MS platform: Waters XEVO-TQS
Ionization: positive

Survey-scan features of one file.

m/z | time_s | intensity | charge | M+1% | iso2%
436.756 | 556 | 3.7e7 | - | - | -
397.251 | 556 | 3.7e7 | - | - | -
437.204 | 556 | 3.7e7 | - | - | -
433.811 | 556 | 3.7e7 | - | - | -
431.634 | 556 | 3.6e7 | - | - | -
437.396 | 556 | 3.5e7 | - | - | -
436.692 | 556 | 3.4e7 | - | - | -
392.641 | 556 | 3.4e7 | - | - | -
437.588 | 556 | 3.3e7 | - | - | -
437.524 | 556 | 3.3e7 | - | - | -
415.691 | 556 | 3.2e7 | - | - | -
437.460 | 556 | 3.1e7 | - | - | -
436.564 | 556 | 3.1e7 | - | - | -
433.939 | 556 | 3.1e7 | - | - | -
434.323 | 556 | 3.1e7 | - | - | -
436.628 | 556 | 3.0e7 | - | - | -
433.875 | 556 | 2.9e7 | - | - | -
434.131 | 556 | 2.8e7 | - | - | -
434.259 | 556 | 2.8e7 | - | - | -
434.067 | 556 | 2.7e7 | - | - | -
434.195 | 556 | 2.7e7 | - | - | -
434.451 | 556 | 2.4e7 | - | - | -
434.387 | 556 | 2.4e7 | - | - | -
419.789 | 556 | 2.4e7 | - | - | -
434.003 | 556 | 2.4e7 | - | - | -
415.755 | 556 | 2.4e7 | - | - | -
453.083 | 556 | 2.2e7 | - | - | -
452.827 | 556 | 2.1e7 | - | - | -
453.147 | 556 | 2.1e7 | - | - | -
453.211 | 556 | 2.1e7 | - | - | -
453.019 | 556 | 1.9e7 | - | - | -
420.557 | 556 | 1.9e7 | - | - | -
452.891 | 556 | 1.8e7 | - | - | -
342.057 | 556 | 1.7e7 | - | - | -
342.249 | 556 | 1.7e7 | - | - | -
412.874 | 558 | 6.9e7 | - | - | -
437.653 | 558 | 5.0e7 | - | - | -
396.867 | 558 | 3.8e7 | - | - | -
420.045 | 558 | 3.3e7 | - | - | -
420.301 | 558 | 3.2e7 | - | - | -
